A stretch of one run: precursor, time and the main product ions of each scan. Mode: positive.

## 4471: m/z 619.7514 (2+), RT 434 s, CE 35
102.0548 = 2, 103.0540 = 3, 120.0805 = 100, 121.0838 = 6, 166.0860 = 58, 167.0894 = 4, 177.1022 = 6, 178.2817 = 4, 178.2915 = 14, 230.0772 = 4, 240.1344 = 7, 313.1555 = 6, 337.1513 = 3, 382.1727 = 5, 497.2006 = 6, 594.2172 = 2, 611.2427 = 4, 723.2607 = 3, 740.2872 = 12, 741.2870 = 3, 909.3253 = 3, 926.3517 = 7, 927.3557 = 3

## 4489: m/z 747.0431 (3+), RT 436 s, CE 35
173.1282 = 100, 175.1186 = 9, 201.1230 = 31, 261.0901 = 9, 675.3494 = 15, 675.8527 = 10, 680.3395 = 15, 680.6750 = 16, 735.0380 = 14, 735.3713 = 20, 736.0378 = 9, 739.8734 = 18, 740.3726 = 17, 741.0416 = 37, 741.3759 = 68, 741.7088 = 30, 742.0400 = 17, 747.0449 = 36, 795.3763 = 10, 805.3935 = 57, 805.8942 = 52, 806.3943 = 32, 861.9346 = 23, 862.4365 = 20, 862.9375 = 10, 918.9564 = 32, 919.4587 = 36, 919.9604 = 17, 967.4288 = 9, 969.4800 = 26, 969.9830 = 42, 970.4866 = 17, 1020.0060 = 60, 1020.5073 = 81, 1021.0071 = 58, 1021.5085 = 20

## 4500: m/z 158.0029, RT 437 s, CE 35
41.0384 = 5, 43.0177 = 4, 55.0541 = 2, 55.9343 = 2, 56.9646 = 3, 57.0697 = 3, 58.0649 = 6, 60.9862 = 23, 63.0019 = 4, 70.0649 = 3, 74.9373 = 4, 75.0259 = 4, 75.9351 = 10, 78.9967 = 100, 80.9448 = 3, 93.9456 = 6, 95.0855 = 2, 97.0073 = 75, 102.0126 = 3, 106.9916 = 44, 116.9662 = 2, 120.0229 = 3, 125.0022 = 18

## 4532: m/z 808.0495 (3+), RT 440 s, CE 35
110.0708 = 75, 129.1018 = 30, 133.0603 = 62, 149.6096 = 35, 149.6200 = 32, 225.0981 = 25, 230.0765 = 42, 247.1032 = 75, 322.1140 = 36, 340.1245 = 40, 409.1458 = 27, 427.1563 = 34, 796.3715 = 28, 802.0437 = 41, 802.3741 = 59, 802.7070 = 43, 806.4111 = 62, 856.3757 = 28, 892.4335 = 57, 892.9339 = 34, 965.9668 = 100, 966.4689 = 63, 969.4615 = 30, 1009.4828 = 61, 1009.9850 = 42, 1043.9937 = 34, 1044.4969 = 25, 1052.9998 = 44, 1053.5009 = 45, 1079.5127 = 45, 1080.0156 = 33, 1088.5179 = 98, 1089.0197 = 70, 1145.5385 = 61, 1146.0378 = 78, 1146.5341 = 25

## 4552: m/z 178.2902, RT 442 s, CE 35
41.0384 = 36, 42.0244 = 31, 43.0177 = 91, 45.0334 = 48, 55.9342 = 100, 64.9015 = 31, 64.9782 = 31, 68.8941 = 34, 77.9102 = 33, 79.0539 = 42, 91.0540 = 61, 114.9709 = 44, 115.1570 = 30, 128.9875 = 29, 132.0809 = 66, 138.0249 = 31, 157.7989 = 35

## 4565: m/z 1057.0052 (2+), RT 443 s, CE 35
110.0708 = 22, 120.0804 = 15, 121.0280 = 16, 126.0545 = 28, 129.1017 = 11, 136.0753 = 10, 138.0545 = 100, 144.0649 = 13, 167.0335 = 8, 168.0650 = 24, 169.1331 = 10, 173.1279 = 14, 178.2868 = 71, 183.1489 = 7, 186.0757 = 17, 197.0441 = 8, 197.1281 = 9, 201.1233 = 9, 204.0860 = 45, 205.0892 = 7, 274.0915 = 35, 292.1028 = 10, 366.1383 = 26, 597.8147 = 12, 669.8384 = 10, 772.5408 = 12, 773.3904 = 8, 900.9604 = 7, 1042.0853 = 8, 1042.7847 = 9, 1071.0573 = 7, 1094.7802 = 9, 1246.0439 = 8, 1306.5226 = 8, 1410.5895 = 10, 1421.9526 = 9

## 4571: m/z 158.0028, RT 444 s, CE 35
41.0385 = 3, 43.0177 = 4, 56.9647 = 4, 57.0696 = 4, 58.0650 = 4, 60.9862 = 22, 62.9376 = 3, 70.0649 = 6, 74.9371 = 4, 75.0259 = 6, 75.9351 = 12, 78.9967 = 96, 93.9458 = 7, 97.0072 = 100, 106.9916 = 48, 116.9615 = 6, 125.0021 = 23, 148.8255 = 3

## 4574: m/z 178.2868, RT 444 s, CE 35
42.9772 = 31, 43.0176 = 91, 44.0687 = 40, 45.0333 = 32, 55.9342 = 100, 56.9647 = 36, 63.9421 = 45, 68.9426 = 47, 73.0284 = 42, 91.0541 = 63, 95.0490 = 50, 96.9373 = 42, 145.0848 = 30

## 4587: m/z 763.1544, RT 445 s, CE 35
178.2887 = 80, 185.1645 = 27, 753.0729 = 23, 753.1891 = 64, 753.2982 = 59, 753.4110 = 60, 753.5217 = 48, 753.6401 = 29, 758.6965 = 27, 759.5885 = 30, 759.6616 = 29, 759.9139 = 52, 760.1683 = 26, 760.4083 = 46, 760.9097 = 37, 761.0081 = 22, 761.4999 = 34, 763.1552 = 100

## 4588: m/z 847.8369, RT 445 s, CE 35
178.2895 = 51, 185.1645 = 20, 759.6597 = 19, 759.9130 = 15, 760.1595 = 16, 812.4226 = 21, 812.7661 = 15, 831.1381 = 18, 842.1987 = 19, 842.7194 = 21, 842.9979 = 17, 843.7421 = 18, 843.8472 = 23, 844.2901 = 20, 844.5450 = 16, 844.6155 = 20, 845.2305 = 23, 845.3273 = 23, 845.5505 = 23, 845.7787 = 24, 845.8825 = 26, 847.8307 = 100

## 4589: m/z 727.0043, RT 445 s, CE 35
185.1645 = 23, 691.9346 = 24, 697.6040 = 22, 697.6851 = 20, 707.0291 = 31, 707.1943 = 22, 724.0452 = 24, 724.9517 = 21, 725.2392 = 28, 725.3842 = 29, 726.9984 = 100

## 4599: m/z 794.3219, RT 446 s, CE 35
120.0805 = 44, 136.0754 = 99, 626.8353 = 67, 671.0334 = 100, 671.3679 = 87, 671.7020 = 47, 673.3589 = 41, 682.3644 = 73, 682.8653 = 60, 708.0483 = 52, 708.3812 = 51, 713.7206 = 72, 714.0541 = 77, 714.3872 = 46, 738.9041 = 60, 739.4074 = 50, 749.8413 = 48, 750.3423 = 41, 759.4089 = 41

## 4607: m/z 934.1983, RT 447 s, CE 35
120.0805 = 34, 136.0753 = 56, 178.2891 = 41, 237.1344 = 33, 738.9074 = 33, 747.4103 = 34, 802.0884 = 52, 802.4219 = 62, 802.7573 = 41, 930.7819 = 32, 931.5732 = 32, 931.7828 = 38, 931.9110 = 34, 934.1956 = 100

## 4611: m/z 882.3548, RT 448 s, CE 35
136.0752 = 51, 178.2918 = 85, 626.8344 = 49, 682.3632 = 57, 682.8630 = 48, 714.0531 = 47, 714.3895 = 47, 738.9042 = 55, 802.0862 = 70, 802.4203 = 87, 802.7566 = 79, 861.8722 = 70, 861.9554 = 58, 862.1241 = 82, 862.2053 = 58, 868.2261 = 53, 878.9114 = 74, 879.1436 = 58, 880.1802 = 46, 880.4620 = 100, 882.3602 = 59

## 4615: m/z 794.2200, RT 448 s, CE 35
136.0752 = 64, 178.2841 = 100, 178.2941 = 58, 671.0353 = 56, 671.3673 = 91, 682.3630 = 92, 682.8648 = 56, 713.7198 = 71, 714.0529 = 70, 714.3873 = 70, 738.9048 = 67, 739.4052 = 52, 749.8412 = 63, 789.9380 = 47, 792.4674 = 65, 794.2128 = 80

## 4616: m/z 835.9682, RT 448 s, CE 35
136.0752 = 29, 178.2891 = 100, 626.8348 = 30, 627.0829 = 24, 671.0328 = 24, 671.3671 = 22, 682.8655 = 23, 713.7181 = 23, 714.0538 = 23, 714.3884 = 24, 738.9045 = 28, 739.4062 = 22, 749.8411 = 21, 802.0861 = 26, 802.4219 = 40, 802.7548 = 31, 832.9681 = 23, 834.3328 = 33

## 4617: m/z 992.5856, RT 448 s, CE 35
136.0753 = 41, 178.2905 = 100, 868.4803 = 40, 940.1306 = 41, 940.3180 = 41, 940.5930 = 68, 988.2042 = 52, 989.0244 = 64, 990.0804 = 53, 990.9631 = 41

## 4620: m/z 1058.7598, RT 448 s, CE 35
117.6311 = 48, 149.5986 = 67, 149.6085 = 97, 149.6188 = 87, 149.6288 = 60, 1034.0452 = 51, 1034.1478 = 57, 1034.2439 = 54, 1034.3458 = 87, 1034.4476 = 89, 1034.6538 = 52, 1049.4795 = 49, 1053.6547 = 55, 1055.2605 = 63, 1055.6750 = 95, 1055.8180 = 100, 1056.0848 = 67, 1056.2208 = 69, 1056.5399 = 56, 1056.6635 = 47

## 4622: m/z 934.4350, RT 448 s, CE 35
136.0752 = 44, 178.2850 = 100, 802.0878 = 46, 802.4197 = 51, 802.7537 = 47, 930.5964 = 41, 931.6116 = 47, 931.8876 = 37, 932.0620 = 44, 932.1359 = 48, 932.2578 = 86, 932.4319 = 41, 932.7214 = 39, 932.8480 = 69

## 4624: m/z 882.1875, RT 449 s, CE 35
136.0750 = 26, 178.2880 = 100, 626.8330 = 24, 647.3502 = 23, 671.0330 = 29, 739.4068 = 27, 802.0859 = 29, 802.4207 = 49, 861.9555 = 42, 862.0403 = 56, 862.1275 = 37, 862.2913 = 36, 877.4061 = 24, 879.1765 = 31, 879.8984 = 33, 880.2395 = 35, 880.6873 = 27, 882.1841 = 48

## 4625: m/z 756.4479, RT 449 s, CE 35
136.0752 = 45, 178.2890 = 100, 477.2504 = 30, 626.8362 = 29, 671.0342 = 33, 671.3653 = 44, 682.3626 = 41, 682.8646 = 24, 713.7194 = 39, 714.0526 = 38, 714.3904 = 32, 738.8978 = 25, 738.9635 = 30, 739.0363 = 30, 739.1080 = 68, 752.2078 = 33, 754.7349 = 33, 754.8280 = 25

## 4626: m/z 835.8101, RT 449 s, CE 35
136.0753 = 62, 149.5979 = 58, 149.6079 = 87, 149.6186 = 100, 149.6283 = 53, 671.3663 = 57, 682.3643 = 49, 714.0543 = 50, 738.9038 = 65, 802.0858 = 50, 802.4202 = 77, 802.7543 = 43, 831.9075 = 48, 832.0613 = 52, 833.1635 = 58, 833.7563 = 68, 833.9671 = 63, 835.7983 = 61

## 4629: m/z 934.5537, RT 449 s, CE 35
136.0752 = 28, 178.2842 = 100, 178.2942 = 57, 738.9058 = 29, 747.2115 = 27, 802.0887 = 30, 802.4227 = 38, 802.7588 = 28, 803.0920 = 30, 861.8719 = 34, 862.1230 = 39, 927.7797 = 31, 928.0186 = 30, 929.5450 = 30, 929.7738 = 29, 931.1972 = 33, 931.9698 = 28, 932.0825 = 69, 932.4882 = 45

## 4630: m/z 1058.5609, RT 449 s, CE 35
237.1342 = 53, 1034.0410 = 100, 1034.1458 = 49, 1034.2484 = 90, 1034.4469 = 72, 1034.5471 = 49, 1034.6472 = 49, 1035.5886 = 42, 1049.4207 = 42, 1054.0391 = 43, 1054.5483 = 52, 1054.6907 = 47, 1054.8763 = 72, 1055.0248 = 65, 1055.6843 = 54, 1056.1506 = 65

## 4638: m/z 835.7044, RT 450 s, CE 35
136.0751 = 48, 149.5973 = 42, 149.6073 = 70, 149.6176 = 75, 149.6277 = 48, 671.0347 = 37, 671.3677 = 43, 682.3648 = 39, 714.0549 = 36, 714.3886 = 32, 802.0868 = 43, 802.4207 = 79, 802.7568 = 33, 830.2861 = 43, 830.7495 = 38, 831.9497 = 40, 832.9617 = 100

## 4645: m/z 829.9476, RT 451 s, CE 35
120.0804 = 3, 129.1018 = 7, 171.1124 = 2, 178.2849 = 2, 187.1074 = 3, 213.0865 = 3, 314.1342 = 2, 814.9360 = 2, 816.6925 = 3, 816.8168 = 4, 816.9407 = 5, 817.0654 = 7, 817.1912 = 6, 817.3173 = 7, 817.4399 = 3, 817.5669 = 3, 824.0643 = 2, 824.1937 = 2, 824.3198 = 2, 827.1956 = 2, 827.3227 = 3, 827.4470 = 6, 827.5711 = 7, 827.6962 = 5, 827.8218 = 4, 827.9469 = 5, 828.0692 = 2, 829.9445 = 100

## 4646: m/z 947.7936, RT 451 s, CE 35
120.0804 = 6, 129.1017 = 15, 171.1123 = 4, 178.2919 = 5, 213.0863 = 6, 314.1344 = 6, 916.4988 = 3, 916.7821 = 4, 933.0759 = 4, 933.2148 = 5, 933.3580 = 9, 933.5012 = 11, 933.6443 = 6, 933.7897 = 10, 933.9329 = 7, 934.0756 = 7, 939.6467 = 5, 941.6475 = 4, 941.9302 = 6, 945.3644 = 7, 945.5035 = 9, 945.6499 = 15, 945.7911 = 14, 945.9391 = 8, 946.0759 = 6, 947.7945 = 100

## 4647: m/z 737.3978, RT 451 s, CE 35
120.0804 = 5, 129.1019 = 8, 178.2880 = 3, 187.1074 = 5, 213.0864 = 4, 725.9456 = 3, 726.0594 = 4, 726.1721 = 7, 726.2812 = 10, 726.3939 = 15, 726.5051 = 18, 726.6155 = 11, 726.7273 = 10, 726.8392 = 4, 732.6201 = 4, 732.7285 = 5, 732.9523 = 3, 735.3965 = 3, 735.5092 = 7, 735.6198 = 9, 735.7305 = 13, 735.8421 = 10, 737.4005 = 100

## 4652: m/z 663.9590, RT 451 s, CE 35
120.0799 = 3, 129.1013 = 3, 178.2863 = 4, 187.1065 = 3, 213.0854 = 2, 652.2444 = 1, 653.4501 = 2, 653.5491 = 2, 653.6505 = 3, 653.7486 = 6, 653.8491 = 4, 653.9492 = 7, 654.0494 = 6, 654.1503 = 4, 654.2513 = 2, 657.9510 = 2, 659.4479 = 2, 659.5511 = 2, 659.7501 = 2, 659.8553 = 2, 661.9521 = 2, 662.0560 = 2, 662.1534 = 7, 662.2531 = 6, 662.3528 = 8, 662.4526 = 4, 663.9536 = 100

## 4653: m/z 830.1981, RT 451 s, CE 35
120.0804 = 6, 129.1018 = 15, 171.1123 = 4, 178.2919 = 5, 187.1073 = 6, 213.0864 = 5, 314.1341 = 4, 816.8159 = 7, 816.9404 = 12, 817.0654 = 16, 817.1911 = 11, 817.3161 = 13, 817.4408 = 11, 817.5673 = 8, 821.4463 = 5, 824.1937 = 6, 824.3176 = 4, 824.4459 = 5, 826.1919 = 5, 827.3183 = 5, 827.4462 = 15, 827.5712 = 12, 827.6930 = 12, 827.8209 = 12, 827.9440 = 10, 830.1949 = 100

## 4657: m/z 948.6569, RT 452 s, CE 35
120.0803 = 6, 129.1017 = 22, 149.6102 = 7, 149.6206 = 6, 213.0863 = 9, 240.1337 = 5, 314.1341 = 8, 916.9269 = 5, 933.0693 = 7, 933.2160 = 5, 933.3575 = 10, 933.5028 = 14, 933.6443 = 10, 933.7863 = 16, 933.9312 = 14, 934.0722 = 6, 940.0748 = 5, 941.6440 = 9, 941.7883 = 10, 945.3640 = 8, 945.5004 = 7, 945.6479 = 7, 945.7946 = 15, 945.9333 = 11, 946.0784 = 12, 948.6501 = 100

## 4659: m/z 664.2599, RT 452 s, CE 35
120.0802 = 6, 129.1016 = 5, 178.2892 = 12, 187.1071 = 3, 213.0863 = 3, 653.6512 = 9, 653.7531 = 12, 653.8524 = 11, 653.9516 = 12, 654.0547 = 8, 654.1526 = 7, 654.2544 = 5, 655.4530 = 3, 656.6483 = 3, 656.7611 = 3, 657.8499 = 4, 658.1591 = 3, 658.3494 = 8, 659.4506 = 3, 659.5529 = 3, 659.6556 = 5, 659.7545 = 3, 659.8539 = 5, 662.0542 = 3, 662.1550 = 3, 662.2565 = 12, 662.3572 = 9, 662.4503 = 3, 662.5571 = 6, 664.2568 = 100

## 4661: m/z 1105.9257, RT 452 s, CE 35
122.8607 = 2, 122.8792 = 3, 122.8977 = 2, 122.9162 = 2, 122.9350 = 2, 129.1018 = 7, 178.2892 = 5, 213.0863 = 2, 314.1350 = 2, 1066.4100 = 2, 1068.9103 = 2, 1069.0812 = 1, 1069.2487 = 1, 1069.4127 = 3, 1069.5823 = 2, 1088.2496 = 2, 1088.4141 = 3, 1088.5850 = 3, 1088.7524 = 2, 1088.9220 = 3, 1089.0874 = 2, 1089.4188 = 2, 1089.5775 = 2, 1098.4166 = 3, 1098.5867 = 3, 1098.9250 = 1, 1100.4205 = 2, 1101.0876 = 2, 1102.5957 = 2, 1102.7576 = 3, 1102.9246 = 6, 1103.0886 = 5, 1103.2628 = 3, 1103.4214 = 5, 1103.5879 = 2, 1105.9243 = 100

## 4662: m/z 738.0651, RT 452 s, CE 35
120.0804 = 7, 129.1018 = 10, 178.2897 = 14, 187.1073 = 5, 213.0865 = 4, 726.1682 = 4, 726.2809 = 8, 726.3925 = 14, 726.5038 = 16, 726.6156 = 14, 726.7252 = 7, 726.8370 = 7, 731.1697 = 4, 732.7263 = 7, 732.8379 = 9, 732.9516 = 6, 735.3941 = 6, 735.5074 = 14, 735.6183 = 15, 735.7299 = 12, 735.8410 = 10, 735.9512 = 6, 736.0632 = 7, 736.3973 = 4, 738.0634 = 100

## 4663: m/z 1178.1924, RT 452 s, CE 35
126.0549 = 20, 138.0549 = 18, 144.0655 = 16, 186.0762 = 29, 204.0866 = 38, 217.0820 = 18, 274.0922 = 100, 292.1031 = 37, 1097.5941 = 25, 1098.5970 = 13, 1121.6689 = 16, 1121.7950 = 27, 1121.9213 = 27, 1122.0463 = 26, 1122.1737 = 18, 1142.0509 = 21, 1142.1777 = 23, 1142.3041 = 18

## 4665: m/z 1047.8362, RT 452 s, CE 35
126.0545 = 21, 138.0545 = 17, 144.0651 = 16, 161.0916 = 18, 186.0757 = 32, 189.0864 = 12, 204.0860 = 47, 217.0814 = 20, 274.0915 = 100, 275.0949 = 13, 292.1023 = 36, 997.3732 = 18, 1047.8345 = 17

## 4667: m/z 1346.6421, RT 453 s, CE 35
126.0548 = 24, 138.0548 = 20, 144.0654 = 19, 167.0337 = 12, 186.0760 = 32, 204.0864 = 37, 217.0817 = 17, 274.0920 = 79, 292.1028 = 28, 366.1394 = 11, 1097.5931 = 37, 1098.5948 = 19, 1281.6172 = 13, 1281.7628 = 25, 1281.9061 = 32, 1282.0508 = 35, 1282.1963 = 26, 1282.3374 = 18, 1282.4807 = 14, 1304.7693 = 14, 1304.9106 = 29, 1305.0569 = 48, 1305.2015 = 41, 1305.3447 = 34, 1305.4873 = 30, 1305.6338 = 17, 1346.6405 = 100

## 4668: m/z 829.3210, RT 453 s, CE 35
120.0803 = 13, 129.1017 = 25, 178.2903 = 46, 187.1073 = 11, 213.0866 = 12, 731.0074 = 7, 814.8113 = 11, 814.9363 = 7, 816.5679 = 7, 816.6823 = 8, 816.8144 = 29, 816.9384 = 64, 817.0659 = 36, 817.1929 = 10, 817.5616 = 15, 823.8230 = 7, 823.9310 = 7, 824.0646 = 12, 824.1805 = 7, 827.1912 = 27, 827.3176 = 34, 827.4418 = 47, 827.5732 = 28, 827.6893 = 11, 827.8196 = 7, 829.3201 = 100

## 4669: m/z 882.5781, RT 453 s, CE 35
136.0751 = 51, 149.6043 = 74, 149.6147 = 100, 149.6246 = 65, 682.8629 = 48, 738.9072 = 52, 802.0861 = 67, 802.4202 = 94, 802.7552 = 50, 861.9585 = 73, 862.1254 = 56, 872.5571 = 47, 873.7259 = 45, 880.1895 = 83, 880.5625 = 51

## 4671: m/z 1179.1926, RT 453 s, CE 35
126.0545 = 21, 138.0545 = 18, 144.0651 = 18, 178.2886 = 27, 186.0757 = 31, 204.0862 = 38, 217.0815 = 15, 274.0916 = 100, 275.0952 = 14, 292.1026 = 30, 1097.5953 = 25, 1098.5989 = 19, 1121.7963 = 18, 1121.9216 = 30, 1122.0470 = 28, 1122.1726 = 22, 1142.0504 = 15, 1142.1772 = 18, 1142.3057 = 16, 1142.4304 = 14, 1142.5569 = 16

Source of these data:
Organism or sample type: Homo sapiens
MS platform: Thermo Orbitrap Fusion Lumos Tribrid
Study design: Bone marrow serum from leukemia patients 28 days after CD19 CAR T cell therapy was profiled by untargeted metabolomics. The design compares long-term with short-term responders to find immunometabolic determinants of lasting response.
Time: day 28 after CAR T infusion
Material: bone marrow serum
Clinical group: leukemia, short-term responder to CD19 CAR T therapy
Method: reversed-phase positive
Treatment: CD19 CAR T cell therapy
Study: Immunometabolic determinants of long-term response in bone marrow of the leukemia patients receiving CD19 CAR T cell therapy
